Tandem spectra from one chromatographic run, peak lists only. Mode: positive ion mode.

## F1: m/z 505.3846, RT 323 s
143.1045 4,
225.0987 18,
246.1086 3,
317.1824 3,
350.3174 49,
351.3192 18,
502.3220 4,
503.2890 6,
503.3365 20,
505.3844 100

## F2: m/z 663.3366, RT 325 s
89.0582 10,
249.1162 11,
373.2222 8,
413.3021 7,
475.2276 11,
476.2489 7,
529.3288 7,
608.5408 7,
661.3777 14,
663.3370 100

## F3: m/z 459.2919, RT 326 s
119.0945 8,
133.0835 10,
151.0400 9,
161.1326 14,
166.0889 8,
231.1986 8,
277.0116 9,
350.3155 11,
387.1444 12,
459.2906 100

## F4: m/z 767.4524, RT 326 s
89.0607 10,
124.0790 9,
175.1143 7,
228.2096 10,
507.7534 7,
511.3185 10,
764.3887 8,
764.4651 10,
765.4359 43,
767.4539 100

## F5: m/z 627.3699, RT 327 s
87.0416 16,
227.1295 33,
415.2321 16,
624.0356 100,
624.3416 52,
625.0157 20,
625.0562 15,
625.3076 26,
625.3497 28,
625.3944 18

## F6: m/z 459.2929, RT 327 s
127.1135 9,
161.0976 11,
177.0894 12,
200.1762 7,
203.1715 9,
313.2177 8,
413.2948 8,
457.2714 9,
457.3020 10,
459.2961 100

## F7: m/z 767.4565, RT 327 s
117.0941 9,
190.0875 9,
233.0651 9,
351.2139 11,
456.2983 11,
511.3362 13,
579.3472 20,
765.4524 16,
765.4984 10,
767.4673 100

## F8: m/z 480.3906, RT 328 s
177.1107 10,
199.1719 11,
200.1006 16,
240.2720 12,
350.3138 37,
351.3180 14,
387.1518 14,
405.1641 16,
478.4135 20,
480.3926 100

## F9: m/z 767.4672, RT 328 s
133.0862 11,
162.1147 5,
168.1333 5,
227.1286 4,
351.2150 7,
579.3383 5,
687.6268 5,
764.4420 6,
765.4407 18,
767.4724 100

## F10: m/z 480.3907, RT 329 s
199.1711 14,
200.1049 12,
240.2664 6,
281.2934 15,
282.2987 9,
350.3172 55,
351.3186 24,
478.2805 6,
478.4110 10,
480.3911 100

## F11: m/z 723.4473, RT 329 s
89.0604 12,
133.0849 14,
169.1221 11,
189.1174 11,
337.2022 13,
705.4155 11,
720.4075 12,
721.3675 18,
721.4362 17,
723.4457 100

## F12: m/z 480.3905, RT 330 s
153.0687 5,
199.1696 8,
200.1049 18,
281.2957 14,
350.3174 63,
351.3193 17,
368.3234 5,
405.1544 7,
478.4137 25,
480.3917 100

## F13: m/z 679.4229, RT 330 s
89.0579 14,
184.0778 26,
209.1197 18,
282.1708 14,
509.2979 14,
631.4360 15,
676.4213 30,
677.3958 39,
677.4717 21,
679.4257 100

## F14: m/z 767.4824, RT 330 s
139.1175 35,
184.0750 38,
227.1976 51,
437.3528 32,
509.3990 33,
553.3186 35,
579.3547 34,
719.3845 50,
764.4311 60,
765.4393 100

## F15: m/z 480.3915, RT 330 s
199.1707 8,
200.1013 16,
201.1088 4,
281.2945 5,
350.3164 54,
351.3290 8,
405.1707 5,
437.3905 4,
478.4084 13,
480.3928 100

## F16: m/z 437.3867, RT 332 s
139.0859 2,
155.0777 2,
157.0964 18,
200.1380 2,
206.1231 2,
325.3201 2,
435.2657 3,
435.3244 21,
435.3705 9,
437.3869 100

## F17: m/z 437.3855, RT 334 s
139.0875 3,
155.0830 2,
157.0971 17,
200.1441 1,
213.1134 1,
250.1462 1,
325.3192 3,
435.3218 13,
435.3689 10,
437.3845 100

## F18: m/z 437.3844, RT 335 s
139.0870 1,
157.0955 16,
158.0937 3,
199.1003 1,
200.1401 2,
307.3073 1,
435.2789 2,
435.3200 10,
435.3698 11,
437.3838 100

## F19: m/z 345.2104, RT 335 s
107.0805 9,
280.2614 6,
282.2797 100,
283.2863 11,
284.2803 9,
325.2820 6,
326.3093 9,
329.2832 5,
333.1968 9,
343.3334 31

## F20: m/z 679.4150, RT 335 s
89.0569 6,
155.0948 5,
184.0740 7,
371.1630 8,
394.2211 6,
491.3168 14,
656.3918 4,
677.3589 19,
677.4010 9,
679.4185 100

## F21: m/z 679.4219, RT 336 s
89.0595 6,
133.0843 7,
163.1141 5,
184.0730 6,
385.2488 6,
491.3095 9,
676.3950 6,
677.3717 35,
677.9166 8,
679.4180 100

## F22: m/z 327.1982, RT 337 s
91.0547 35,
109.1043 23,
119.0849 19,
121.0578 25,
177.0206 28,
185.0273 35,
242.1107 18,
269.2214 18,
325.2217 27,
327.1964 100

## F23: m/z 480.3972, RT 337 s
131.0790 13,
159.1212 7,
200.1036 18,
217.1591 9,
240.2711 14,
281.2974 25,
282.2788 23,
350.3175 100,
351.3188 28,
478.4064 29

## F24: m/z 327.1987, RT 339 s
85.0642 20,
85.1013 20,
91.0520 19,
92.0496 17,
130.0923 17,
163.1492 14,
185.0248 32,
265.1848 17,
309.1909 32,
327.1949 100

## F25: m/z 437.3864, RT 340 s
157.0977 13,
158.1010 2,
231.1335 1,
239.1452 1,
325.3248 4,
326.3231 2,
435.2582 3,
435.3262 3,
435.3668 6,
437.3848 100

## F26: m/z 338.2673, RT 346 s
99.0794 5,
182.0933 6,
187.1516 7,
276.1546 10,
290.0542 7,
317.1634 6,
321.1855 7,
328.6724 6,
329.2516 9,
338.2661 100

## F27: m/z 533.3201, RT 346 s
172.1130 33,
221.1420 23,
246.0456 21,
276.9980 16,
315.2047 17,
343.2193 16,
420.1778 17,
520.0679 16,
531.2501 19,
531.3743 100

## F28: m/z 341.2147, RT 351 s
88.0761 3,
130.1027 5,
172.1194 3,
282.2798 100,
283.2842 8,
326.3037 12,
339.3010 18

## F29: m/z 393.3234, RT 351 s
149.1358 5,
157.0942 6,
202.1136 6,
211.0772 9,
212.1842 5,
251.0831 8,
349.3009 6,
374.2221 5,
391.2239 12,
393.3208 100

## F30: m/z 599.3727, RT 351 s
89.0592 15,
159.0633 10,
184.0665 11,
257.1844 11,
301.2263 12,
409.2658 15,
434.9241 10,
597.3219 13,
597.4108 21,
599.3745 100

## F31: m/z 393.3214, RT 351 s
197.1019 4,
207.0611 4,
280.1858 5,
306.2643 5,
311.2481 4,
345.1546 5,
349.2972 7,
375.1780 4,
391.2485 5,
393.3224 100

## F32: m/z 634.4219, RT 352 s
142.0869 33,
154.0855 44,
172.0968 30,
307.2679 38,
454.3518 100,
455.3521 28,
472.3605 22,
616.3911 22,
631.3843 21,
632.4288 21

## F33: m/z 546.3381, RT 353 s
81.0695 7,
133.0869 6,
177.1139 4,
188.1025 7,
245.0634 5,
307.2632 18,
451.2099 6,
526.8438 5,
543.8312 7,
546.3381 100

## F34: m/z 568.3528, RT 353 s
89.0584 7,
133.0831 6,
221.1447 7,
307.2624 27,
308.2651 14,
523.3958 6,
565.2992 11,
565.3341 7,
566.4074 7,
568.3522 100

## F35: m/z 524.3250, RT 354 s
89.0611 4,
133.0865 6,
156.0778 4,
177.1094 8,
210.1173 5,
263.2361 5,
307.2642 30,
308.2643 7,
521.3020 11,
524.3239 100

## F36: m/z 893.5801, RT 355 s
89.0585 1,
133.0873 1,
307.2580 1,
325.3203 3,
779.4739 3,
873.5528 1,
889.6211 3,
890.6240 1,
890.6814 1,
893.5799 100

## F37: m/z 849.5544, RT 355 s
308.2693 3,
325.3188 4,
551.3050 2,
735.4507 3,
736.4588 2,
845.6008 3,
846.5392 1,
847.5302 1,
848.0109 1,
849.5556 100

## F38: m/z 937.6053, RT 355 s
177.1090 1,
307.2628 2,
325.3268 3,
326.3287 2,
823.4986 2,
933.6487 2,
934.5604 1,
934.6679 2,
935.5090 1,
937.6069 100

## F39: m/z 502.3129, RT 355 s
133.0854 17,
177.1119 15,
224.1161 18,
307.2635 22,
433.1936 45,
434.1964 17,
451.2076 17,
456.2134 24,
500.3129 14,
502.3103 100

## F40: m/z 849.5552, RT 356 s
325.3198 3,
385.1770 1,
551.3020 1,
681.3954 1,
735.4389 1,
845.5190 2,
845.6089 3,
846.5415 1,
846.6052 2,
849.5563 100

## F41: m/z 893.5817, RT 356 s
133.0863 1,
308.2657 3,
325.3192 5,
385.1766 2,
711.4514 2,
779.4782 2,
889.6239 3,
891.4894 2,
891.6299 2,
893.5812 100

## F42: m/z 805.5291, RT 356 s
325.3200 6,
433.1852 4,
451.2053 3,
621.8839 2,
691.4258 3,
755.3905 3,
756.4023 2,
757.3914 2,
803.4959 2,
805.5280 100

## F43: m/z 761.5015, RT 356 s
177.1150 2,
184.0695 2,
325.3217 5,
433.2030 4,
463.2585 2,
647.4025 4,
755.3994 2,
757.4673 3,
757.9733 2,
761.5020 100

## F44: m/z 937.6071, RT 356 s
171.1018 2,
308.2625 2,
325.3194 3,
639.3489 2,
640.3671 2,
839.5817 1,
898.6224 2,
933.6614 3,
934.6517 1,
937.6085 100

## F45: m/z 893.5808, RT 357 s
307.2680 2,
308.2697 2,
325.3222 4,
595.3403 1,
711.4563 1,
889.6065 2,
890.6099 2,
891.4564 2,
891.6226 2,
893.5793 100

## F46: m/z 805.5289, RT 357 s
325.3277 4,
351.1769 2,
415.1784 3,
433.1882 4,
507.2845 2,
691.4264 4,
757.4053 3,
802.4919 3,
803.4972 3,
805.5253 100

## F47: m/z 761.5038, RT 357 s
227.1249 3,
325.3201 8,
415.1779 2,
433.1985 5,
463.2429 3,
647.3983 3,
663.4633 2,
755.4062 4,
758.4608 4,
761.5023 100

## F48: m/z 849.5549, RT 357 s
307.2591 2,
325.3242 11,
415.1846 2,
551.3050 3,
639.4474 2,
666.4202 2,
735.4545 4,
845.6128 2,
847.4821 3,
849.5556 100

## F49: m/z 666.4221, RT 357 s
80.0546 5,
89.0576 5,
133.0866 16,
166.0987 5,
177.1165 6,
325.3185 5,
663.4017 13,
663.9344 18,
664.4180 12,
666.4180 100

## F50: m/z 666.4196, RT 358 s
89.0593 10,
133.0841 14,
177.1162 6,
232.1344 5,
265.1653 5,
655.9259 5,
663.4120 9,
663.9336 17,
664.4421 11,
666.4158 100

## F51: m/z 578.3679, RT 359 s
85.1003 4,
124.0800 5,
133.0856 18,
155.1027 4,
177.1115 7,
221.1343 5,
575.3577 4,
575.8834 8,
576.3889 11,
578.3625 100

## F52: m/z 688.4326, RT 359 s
89.0602 5,
133.0871 14,
177.1097 9,
325.3197 9,
572.3426 5,
677.4370 5,
685.4194 7,
685.9536 16,
686.4464 8,
688.4306 100

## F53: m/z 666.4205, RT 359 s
89.0591 6,
133.0847 10,
161.1084 4,
177.1116 6,
221.1384 4,
243.1495 4,
663.4062 11,
663.9388 15,
664.4363 9,
666.4166 100

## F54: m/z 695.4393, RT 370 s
85.1015 3,
89.0588 8,
133.0866 6,
177.1093 5,
221.1400 5,
408.3218 2,
692.4132 3,
692.9580 15,
693.4720 49,
695.4363 100

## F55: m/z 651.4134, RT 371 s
89.0601 5,
113.1311 3,
133.0844 10,
177.1144 5,
221.1381 5,
640.4223 3,
648.4077 6,
648.9202 9,
649.4456 45,
651.4103 100

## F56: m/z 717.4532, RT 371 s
89.0587 5,
133.0853 11,
177.1109 3,
199.1245 6,
455.3717 6,
706.4645 4,
714.4448 3,
714.9720 23,
715.4689 16,
717.4490 100

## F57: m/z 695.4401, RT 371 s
85.0989 3,
89.0586 5,
133.0857 7,
177.1131 5,
221.1369 4,
684.4401 5,
692.4318 5,
692.9593 15,
693.4697 40,
695.4375 100

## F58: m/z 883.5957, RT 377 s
879.6374 2,
880.6258 1,
881.5854 2,
883.5967 100

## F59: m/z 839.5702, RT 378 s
393.3065 1,
835.6237 2,
836.6184 1,
837.5486 4,
837.6324 1,
839.5699 100

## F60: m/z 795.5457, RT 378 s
133.0845 1,
371.3367 1,
393.3132 1,
420.3255 1,
421.3205 1,
791.5870 1,
793.5328 4,
795.5436 100
